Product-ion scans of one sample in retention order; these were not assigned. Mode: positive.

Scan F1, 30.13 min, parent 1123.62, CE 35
1065.64   1.000 / 1066.62   0.604 / 1105.68   0.224 / 1067.57   0.200 / 1106.69   0.158 / 994.63   0.095 / 1095.60   0.042 / 995.70   0.039 / 1107.81   0.039 / 1037.64   0.036

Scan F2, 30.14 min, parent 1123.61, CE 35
1065.66   1.000 / 1066.62   0.595 / 1105.66   0.223 / 1067.62   0.146 / 1106.65   0.137 / 994.56   0.067 / 1107.69   0.051 / 995.60   0.043 / 1095.61   0.036 / 1037.58   0.034

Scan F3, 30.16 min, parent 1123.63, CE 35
1065.62   1.000 / 1066.66   0.647 / 1105.68   0.227 / 1067.75   0.218 / 1106.64   0.161 / 994.58   0.093 / 1107.64   0.057 / 995.55   0.050 / 1037.65   0.038 / 863.56   0.027

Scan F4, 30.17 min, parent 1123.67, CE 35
1065.65   1.000 / 1066.64   0.589 / 1105.67   0.234 / 1067.61   0.192 / 1106.65   0.139 / 994.60   0.073 / 1107.73   0.059 / 995.55   0.052 / 1037.67   0.035 / 1095.65   0.033

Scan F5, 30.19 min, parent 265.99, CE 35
249.03   1.000

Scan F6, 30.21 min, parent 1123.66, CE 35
1065.64   1.000 / 1066.64   0.614 / 1105.65   0.204 / 1067.73   0.200 / 1106.69   0.141 / 994.60   0.081 / 1107.82   0.051 / 995.59   0.044 / 1037.58   0.038 / 1095.56   0.038

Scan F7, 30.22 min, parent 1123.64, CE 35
1065.64   1.000 / 1066.64   0.655 / 1105.65   0.221 / 1067.64   0.179 / 1106.69   0.164 / 994.65   0.071 / 995.60   0.049 / 1038.71   0.041 / 1095.58   0.041 / 1037.63   0.036

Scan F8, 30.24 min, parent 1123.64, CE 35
1065.62   1.000 / 1066.66   0.628 / 1105.64   0.271 / 1067.77   0.180 / 1106.67   0.137 / 994.65   0.076 / 1107.65   0.063 / 1095.70   0.044 / 995.61   0.032 / 1037.66   0.028

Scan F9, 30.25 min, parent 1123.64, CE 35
1065.62   1.000 / 1066.63   0.684 / 1105.65   0.233 / 1067.64   0.177 / 1106.69   0.148 / 994.54   0.071 / 1107.82   0.051 / 995.62   0.047 / 1095.70   0.047 / 1037.71   0.032

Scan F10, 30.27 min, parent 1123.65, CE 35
1065.68   1.000 / 1066.63   0.588 / 1105.69   0.207 / 1067.73   0.204 / 1106.70   0.159 / 994.60   0.070 / 1107.80   0.060 / 995.67   0.040 / 1037.59   0.034 / 1095.71   0.028

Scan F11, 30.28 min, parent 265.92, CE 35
249.11   1.000

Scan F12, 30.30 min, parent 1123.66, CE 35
1065.61   1.000 / 1066.67   0.570 / 1105.65   0.220 / 1067.76   0.184 / 1106.66   0.151 / 994.63   0.070 / 995.66   0.047 / 1107.80   0.042 / 1037.67   0.041 / 1095.54   0.035

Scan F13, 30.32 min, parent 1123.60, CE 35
1065.62   1.000 / 1066.65   0.554 / 1105.63   0.232 / 1067.64   0.175 / 1106.64   0.144 / 994.63   0.072 / 1107.62   0.046 / 995.61   0.038 / 1038.64   0.033 / 1096.57   0.031

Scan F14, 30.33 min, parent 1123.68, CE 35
1065.64   1.000 / 1066.67   0.643 / 1105.67   0.251 / 1067.77   0.181 / 1106.69   0.153 / 994.60   0.081 / 1107.80   0.053 / 995.60   0.047 / 1037.65   0.034 / 863.37   0.029

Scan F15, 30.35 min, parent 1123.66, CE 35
1065.63   1.000 / 1066.62   0.594 / 1105.65   0.230 / 1067.62   0.202 / 1106.63   0.153 / 994.58   0.060 / 1037.60   0.044 / 1107.69   0.043 / 995.60   0.042 / 863.38   0.026

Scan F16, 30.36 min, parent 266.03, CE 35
249.12   1.000

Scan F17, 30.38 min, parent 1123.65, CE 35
1065.67   1.000 / 1066.66   0.592 / 1105.63   0.240 / 1067.67   0.193 / 1106.68   0.160 / 994.56   0.079 / 1107.73   0.052 / 995.58   0.043 / 1095.57   0.040 / 1038.72   0.030

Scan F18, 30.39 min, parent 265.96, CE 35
249.05   1.000

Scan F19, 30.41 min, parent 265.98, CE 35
249.04   1.000

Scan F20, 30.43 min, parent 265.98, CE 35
249.07   1.000

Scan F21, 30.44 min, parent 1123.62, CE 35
1065.58   1.000 / 1066.61   0.625 / 1105.65   0.234 / 1067.72   0.202 / 1106.64   0.154 / 994.58   0.062 / 1107.75   0.056 / 1095.51   0.037 / 1037.67   0.034 / 995.63   0.029

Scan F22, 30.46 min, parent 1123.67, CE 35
1065.59   1.000 / 1066.59   0.600 / 1105.67   0.229 / 1067.70   0.184 / 1106.65   0.153 / 994.62   0.076 / 1107.71   0.060 / 995.56   0.055 / 1095.63   0.038 / 1037.56   0.034

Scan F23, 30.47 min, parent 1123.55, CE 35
1065.59   1.000 / 1066.63   0.652 / 1105.65   0.240 / 1067.73   0.196 / 1106.68   0.172 / 994.60   0.064 / 1037.62   0.044 / 1107.65   0.043 / 1095.70   0.043 / 995.65   0.033

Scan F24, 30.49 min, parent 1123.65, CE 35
1065.62   1.000 / 1066.65   0.609 / 1105.63   0.201 / 1067.70   0.175 / 1106.69   0.145 / 994.56   0.067 / 1037.72   0.047 / 995.63   0.042 / 1107.76   0.038 / 863.41   0.029

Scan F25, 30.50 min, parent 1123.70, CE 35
1065.67   1.000 / 1066.63   0.613 / 1105.66   0.238 / 1067.73   0.176 / 1106.68   0.163 / 994.56   0.089 / 1107.71   0.059 / 995.62   0.043 / 1095.76   0.036 / 1037.66   0.030

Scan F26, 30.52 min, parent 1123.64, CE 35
1065.64   1.000 / 1066.61   0.619 / 1105.68   0.236 / 1067.71   0.196 / 1106.74   0.170 / 994.56   0.072 / 995.64   0.049 / 1107.74   0.046 / 1037.66   0.037 / 1096.62   0.031

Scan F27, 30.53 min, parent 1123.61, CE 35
1065.66   1.000 / 1066.66   0.682 / 1105.67   0.255 / 1067.66   0.213 / 1106.65   0.145 / 994.59   0.076 / 995.62   0.050 / 1107.80   0.045 / 1037.61   0.034 / 1095.62   0.031

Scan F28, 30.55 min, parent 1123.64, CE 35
1065.58   1.000 / 1066.61   0.664 / 1105.68   0.286 / 1067.58   0.203 / 1106.67   0.138 / 994.54   0.068 / 1107.69   0.055 / 995.57   0.054 / 1095.71   0.053 / 1037.55   0.037

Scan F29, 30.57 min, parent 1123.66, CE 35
1065.59   1.000 / 1066.60   0.635 / 1105.61   0.237 / 1067.64   0.203 / 1106.64   0.148 / 994.57   0.078 / 1107.73   0.050 / 995.61   0.047 / 1095.54   0.037 / 1037.62   0.034

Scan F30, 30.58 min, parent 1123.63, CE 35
1065.64   1.000 / 1066.67   0.625 / 1105.59   0.259 / 1067.79   0.193 / 1106.66   0.164 / 994.62   0.087 / 1107.64   0.058 / 995.59   0.046 / 1095.53   0.040 / 1037.66   0.040

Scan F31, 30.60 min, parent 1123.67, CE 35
1065.61   1.000 / 1066.61   0.548 / 1105.63   0.204 / 1067.60   0.186 / 1106.61   0.146 / 994.65   0.061 / 1107.62   0.050 / 995.52   0.048 / 1037.67   0.037 / 1095.53   0.035

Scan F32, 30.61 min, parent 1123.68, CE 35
1065.61   1.000 / 1066.64   0.586 / 1105.70   0.223 / 1067.64   0.187 / 1106.67   0.152 / 994.64   0.069 / 1107.64   0.057 / 995.64   0.042 / 1037.65   0.035 / 1095.69   0.031

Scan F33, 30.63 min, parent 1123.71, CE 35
1065.64   1.000 / 1066.65   0.647 / 1105.62   0.247 / 1067.79   0.228 / 1106.67   0.168 / 994.60   0.077 / 1107.79   0.062 / 995.58   0.051 / 863.50   0.032 / 1095.62   0.031

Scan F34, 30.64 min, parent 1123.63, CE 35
1065.60   1.000 / 1066.61   0.613 / 1105.63   0.216 / 1067.59   0.187 / 1106.69   0.130 / 994.52   0.082 / 1107.68   0.063 / 995.59   0.050 / 1037.49   0.032 / 1038.49   0.031

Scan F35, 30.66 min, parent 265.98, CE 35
249.11   1.000

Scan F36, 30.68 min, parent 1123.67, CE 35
1065.63   1.000 / 1066.64   0.630 / 1105.67   0.260 / 1067.64   0.208 / 1106.69   0.174 / 994.65   0.066 / 1107.81   0.053 / 1037.70   0.052 / 995.74   0.044 / 1095.71   0.035

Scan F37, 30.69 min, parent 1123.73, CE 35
1065.64   1.000 / 1066.61   0.605 / 1105.63   0.213 / 1067.59   0.199 / 1106.65   0.134 / 994.62   0.062 / 1107.67   0.054 / 1037.64   0.041 / 995.59   0.040 / 1038.60   0.027

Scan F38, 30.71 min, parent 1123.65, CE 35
1065.59   1.000 / 1066.64   0.635 / 1105.66   0.235 / 1067.68   0.194 / 1106.66   0.157 / 994.62   0.071 / 1107.65   0.050 / 995.62   0.043 / 1095.66   0.030 / 863.48   0.028

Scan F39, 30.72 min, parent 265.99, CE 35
249.03   1.000

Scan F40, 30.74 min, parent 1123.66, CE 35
1065.66   1.000 / 1066.65   0.601 / 1105.67   0.236 / 1067.63   0.219 / 1106.63   0.154 / 994.62   0.059 / 1107.65   0.058 / 1095.69   0.044 / 1037.65   0.038 / 995.68   0.036

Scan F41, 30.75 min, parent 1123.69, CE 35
1065.64   1.000 / 1066.62   0.606 / 1105.68   0.228 / 1067.60   0.193 / 1106.64   0.156 / 994.64   0.071 / 995.62   0.048 / 1107.59   0.048 / 1037.63   0.035 / 1095.63   0.029

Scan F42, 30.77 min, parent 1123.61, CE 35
1065.65   1.000 / 1066.63   0.655 / 1105.65   0.264 / 1067.73   0.184 / 1106.74   0.165 / 994.57   0.084 / 1107.86   0.046 / 995.62   0.044 / 1037.54   0.039 / 1096.72   0.034

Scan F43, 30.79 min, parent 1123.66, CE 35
1065.66   1.000 / 1066.64   0.616 / 1105.67   0.235 / 1067.64   0.193 / 1106.69   0.153 / 994.60   0.076 / 1107.78   0.067 / 995.65   0.048 / 1095.69   0.037 / 1037.65   0.034

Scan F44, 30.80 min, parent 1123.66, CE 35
1065.65   1.000 / 1066.61   0.561 / 1105.68   0.205 / 1067.65   0.195 / 1106.66   0.137 / 994.58   0.065 / 1107.68   0.046 / 995.57   0.035 / 1037.70   0.035 / 1095.67   0.031

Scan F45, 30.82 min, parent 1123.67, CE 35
1065.67   1.000 / 1066.64   0.599 / 1105.65   0.253 / 1067.60   0.225 / 1106.66   0.145 / 994.58   0.068 / 1107.61   0.066 / 995.58   0.051 / 1037.62   0.035 / 1096.60   0.029

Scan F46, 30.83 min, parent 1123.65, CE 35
1065.60   1.000 / 1066.60   0.657 / 1105.65   0.215 / 1067.60   0.177 / 1106.68   0.164 / 994.66   0.080 / 1107.66   0.049 / 995.70   0.046 / 1037.61   0.039 / 1095.65   0.033

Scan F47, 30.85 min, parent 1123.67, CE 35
1065.64   1.000 / 1066.65   0.689 / 1105.65   0.246 / 1067.62   0.220 / 1106.68   0.153 / 994.56   0.081 / 1107.71   0.054 / 995.60   0.041 / 1095.69   0.038 / 1037.51   0.038

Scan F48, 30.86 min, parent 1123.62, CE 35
1065.61   1.000 / 1066.66   0.620 / 1105.65   0.280 / 1067.60   0.214 / 1106.65   0.150 / 994.56   0.070 / 1107.61   0.048 / 1037.70   0.045 / 995.53   0.043 / 1095.55   0.040

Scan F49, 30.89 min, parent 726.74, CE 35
433.11   1.000 / 287.11   0.429 / 594.89   0.381 / 449.03   0.027 / 581.03   0.025

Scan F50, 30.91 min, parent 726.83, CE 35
433.00   1.000 / 287.15   0.439 / 595.00   0.421 / 449.16   0.027 / 581.09   0.023

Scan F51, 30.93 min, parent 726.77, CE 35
433.05   1.000 / 594.90   0.440 / 287.10   0.415 / 449.02   0.031

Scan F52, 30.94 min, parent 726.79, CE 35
433.02   1.000 / 287.11   0.406 / 594.94   0.383 / 449.04   0.023 / 581.02   0.022

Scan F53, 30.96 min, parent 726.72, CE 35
433.13   1.000 / 287.13   0.429 / 594.89   0.386 / 581.09   0.026 / 449.07   0.026

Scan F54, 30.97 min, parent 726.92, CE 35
433.02   1.000 / 287.13   0.411 / 594.87   0.401

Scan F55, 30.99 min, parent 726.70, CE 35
432.99   1.000 / 287.12   0.438 / 594.86   0.388 / 449.20   0.033 / 581.19   0.025

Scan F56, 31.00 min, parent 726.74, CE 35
432.98   1.000 / 287.09   0.415 / 594.85   0.387 / 449.02   0.021

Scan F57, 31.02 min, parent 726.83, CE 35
433.00   1.000 / 287.21   0.420 / 594.86   0.408 / 449.11   0.028

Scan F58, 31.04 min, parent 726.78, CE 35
433.00   1.000 / 287.12   0.443 / 595.01   0.358 / 594.34   0.027 / 449.05   0.026

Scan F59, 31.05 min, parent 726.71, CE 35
432.99   1.000 / 287.16   0.435 / 594.96   0.385 / 449.19   0.032 / 581.09   0.028

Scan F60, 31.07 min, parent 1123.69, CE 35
1065.64   1.000 / 1066.65   0.635 / 1105.64   0.217 / 1067.64   0.192 / 1106.68   0.132 / 994.51   0.074 / 1107.81   0.053 / 995.59   0.044 / 1037.62   0.040 / 1095.68   0.036

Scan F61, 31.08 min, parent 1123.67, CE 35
1065.63   1.000 / 1066.66   0.585 / 1105.66   0.221 / 1067.64   0.179 / 1106.69   0.163 / 994.59   0.080 / 1107.71   0.053 / 995.60   0.046 / 1038.61   0.031 / 1095.68   0.031

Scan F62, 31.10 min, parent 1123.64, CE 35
1065.62   1.000 / 1066.64   0.597 / 1105.65   0.221 / 1067.62   0.183 / 1106.65   0.157 / 994.54   0.069 / 1107.73   0.048 / 995.61   0.045 / 1095.62   0.037 / 1037.61   0.031

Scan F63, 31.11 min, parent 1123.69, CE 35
1065.63   1.000 / 1066.62   0.606 / 1105.66   0.259 / 1067.62   0.166 / 1106.65   0.150 / 994.52   0.084 / 1107.72   0.059 / 995.67   0.055 / 1095.62   0.040 / 1038.68   0.032

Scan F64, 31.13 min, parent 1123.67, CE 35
1065.56   1.000 / 1066.65   0.685 / 1105.64   0.238 / 1067.69   0.179 / 1106.64   0.154 / 994.59   0.073 / 1107.73   0.051 / 1095.71   0.045 / 995.66   0.044 / 1037.66   0.036

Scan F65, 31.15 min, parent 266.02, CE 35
249.04   1.000

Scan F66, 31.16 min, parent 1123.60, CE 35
1065.63   1.000 / 1066.66   0.641 / 1105.62   0.235 / 1067.75   0.192 / 1106.67   0.136 / 994.55   0.080 / 1107.71   0.057 / 1095.56   0.046 / 995.67   0.041 / 1037.67   0.036

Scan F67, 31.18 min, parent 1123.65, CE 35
1065.60   1.000 / 1066.59   0.598 / 1105.62   0.215 / 1067.62   0.181 / 1106.62   0.148 / 994.54   0.073 / 1107.63   0.063 / 995.60   0.045 / 1037.62   0.036 / 1095.73   0.033

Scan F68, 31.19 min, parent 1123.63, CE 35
1065.58   1.000 / 1066.59   0.668 / 1105.60   0.245 / 1067.75   0.186 / 1106.59   0.158 / 994.54   0.064 / 1107.77   0.051 / 995.64   0.045 / 1037.67   0.040 / 863.55   0.036

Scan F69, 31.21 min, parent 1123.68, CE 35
1065.62   1.000 / 1066.64   0.607 / 1105.63   0.250 / 1067.65   0.206 / 1106.67   0.171 / 1107.70   0.064 / 995.52   0.062 / 994.52   0.050 / 1037.69   0.044 / 1038.72   0.031

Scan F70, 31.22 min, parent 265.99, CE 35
249.08   1.000

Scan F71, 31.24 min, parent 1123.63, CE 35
1065.62   1.000 / 1066.65   0.608 / 1105.67   0.234 / 1067.60   0.186 / 1106.63   0.155 / 994.58   0.067 / 1107.63   0.053 / 995.57   0.045 / 1095.67   0.037 / 1096.69   0.031

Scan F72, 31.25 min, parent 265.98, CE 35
249.07   1.000

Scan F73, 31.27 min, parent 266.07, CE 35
249.09   1.000

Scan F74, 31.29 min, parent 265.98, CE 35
249.04   1.000

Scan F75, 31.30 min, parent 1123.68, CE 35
1065.67   1.000 / 1066.68   0.594 / 1105.66   0.209 / 1067.77   0.156 / 1106.67   0.150 / 994.57   0.069 / 1107.70   0.050 / 995.62   0.043 / 1095.67   0.033 / 1037.65   0.033

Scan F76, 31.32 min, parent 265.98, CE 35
249.04   1.000

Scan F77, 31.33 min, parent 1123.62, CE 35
1065.57   1.000 / 1066.59   0.590 / 1105.66   0.239 / 1067.67   0.175 / 1106.66   0.125 / 994.61   0.072 / 995.64   0.036 / 1107.62   0.036 / 1095.57   0.031 / 1096.59   0.025

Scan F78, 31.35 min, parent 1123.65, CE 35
1065.59   1.000 / 1066.57   0.621 / 1105.66   0.285 / 1067.66   0.227 / 1106.62   0.163 / 994.56   0.069 / 1107.79   0.055 / 995.49   0.050 / 1037.55   0.045 / 1038.72   0.039

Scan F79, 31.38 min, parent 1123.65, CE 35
1065.67   1.000 / 1066.66   0.578 / 1105.65   0.230 / 1067.66   0.208 / 1106.65   0.143 / 994.61   0.073 / 1107.71   0.054 / 995.53   0.045 / 1095.66   0.034 / 1037.62   0.033

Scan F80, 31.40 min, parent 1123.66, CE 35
1065.68   1.000 / 1066.62   0.597 / 1105.64   0.219 / 1067.60   0.197 / 1106.66   0.136 / 994.57   0.072 / 1107.73   0.062 / 1095.57   0.037 / 995.61   0.037 / 1037.64   0.033

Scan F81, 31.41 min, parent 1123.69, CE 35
1065.61   1.000 / 1066.60   0.622 / 1067.71   0.215 / 1105.62   0.202 / 1106.63   0.156 / 1107.71   0.067 / 994.56   0.063 / 995.58   0.044 / 1095.61   0.035 / 1037.64   0.025

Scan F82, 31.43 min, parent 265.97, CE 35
249.06   1.000

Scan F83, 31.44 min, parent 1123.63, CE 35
1065.65   1.000 / 1066.62   0.613 / 1105.67   0.242 / 1067.69   0.183 / 1106.65   0.149 / 994.55   0.072 / 1107.72   0.053 / 995.59   0.044 / 1037.65   0.034 / 1095.63   0.033

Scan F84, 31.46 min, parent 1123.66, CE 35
1065.67   1.000 / 1066.64   0.630 / 1105.66   0.229 / 1067.74   0.192 / 1106.67   0.151 / 994.56   0.078 / 1107.79   0.059 / 995.66   0.039 / 1095.66   0.038 / 1037.56   0.032

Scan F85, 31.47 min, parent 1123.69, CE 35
1065.62   1.000 / 1066.62   0.665 / 1105.70   0.269 / 1067.72   0.200 / 1106.72   0.145 / 994.59   0.079 / 1107.76   0.062 / 995.66   0.046 / 1095.62   0.043 / 1037.63   0.039

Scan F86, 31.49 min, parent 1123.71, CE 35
1065.62   1.000 / 1066.65   0.580 / 1105.65   0.221 / 1067.72   0.197 / 1106.67   0.145 / 994.57   0.066 / 1107.67   0.053 / 995.58   0.040 / 1095.56   0.031 / 1037.70   0.030

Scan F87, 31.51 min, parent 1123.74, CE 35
1065.60   1.000 / 1066.57   0.584 / 1105.66   0.238 / 1067.68   0.199 / 1106.67   0.154 / 994.67   0.086 / 1107.76   0.052 / 1095.56   0.047 / 1037.66   0.036 / 995.63   0.035

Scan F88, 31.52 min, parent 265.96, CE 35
249.01   1.000

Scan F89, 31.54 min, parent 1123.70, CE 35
1065.62   1.000 / 1066.62   0.547 / 1105.60   0.212 / 1067.69   0.199 / 1106.62   0.147 / 994.62   0.072 / 1107.66   0.050 / 995.64   0.044 / 1095.60   0.036 / 1038.65   0.030

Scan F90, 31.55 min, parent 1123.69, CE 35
1065.66   1.000 / 1066.65   0.638 / 1105.67   0.259 / 1067.65   0.212 / 1106.74   0.138 / 994.61   0.078 / 995.64   0.043 / 1107.71   0.043 / 1095.62   0.038 / 1037.63   0.036

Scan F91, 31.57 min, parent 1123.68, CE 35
1065.63   1.000 / 1066.65   0.611 / 1105.61   0.271 / 1067.74   0.193 / 1106.67   0.156 / 994.58   0.071 / 1107.81   0.056 / 995.58   0.042 / 1037.61   0.034 / 1095.62   0.032

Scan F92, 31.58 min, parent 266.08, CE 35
249.07   1.000

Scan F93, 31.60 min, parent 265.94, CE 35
249.01   1.000

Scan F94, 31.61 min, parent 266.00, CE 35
249.02   1.000

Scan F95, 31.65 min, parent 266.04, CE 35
249.07   1.000

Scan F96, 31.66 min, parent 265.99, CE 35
249.02   1.000

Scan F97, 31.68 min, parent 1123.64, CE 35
1065.66   1.000 / 1066.63   0.589 / 1105.65   0.231 / 1067.69   0.183 / 1106.68   0.150 / 994.63   0.058 / 995.59   0.055 / 1107.63   0.051 / 1095.66   0.034 / 1037.60   0.033

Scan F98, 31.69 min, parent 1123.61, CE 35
1065.63   1.000 / 1066.65   0.619 / 1105.63   0.209 / 1067.72   0.164 / 1106.64   0.145 / 994.54   0.070 / 1107.64   0.045 / 995.59   0.039 / 1037.66   0.038 / 1095.56   0.027

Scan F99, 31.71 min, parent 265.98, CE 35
249.08   1.000

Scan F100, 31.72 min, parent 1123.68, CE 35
1065.65   1.000 / 1066.66   0.608 / 1105.67   0.230 / 1067.77   0.181 / 1106.70   0.156 / 994.55   0.081 / 1107.79   0.052 / 1037.60   0.041 / 995.66   0.041 / 1095.65   0.029

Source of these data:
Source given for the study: Lotus japonicus
Instrument: LTQ-FT (Thermo Fisher Scientific)
Run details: organism: Lotus japonicus; tissue: leaf; ecotype: B-129
Data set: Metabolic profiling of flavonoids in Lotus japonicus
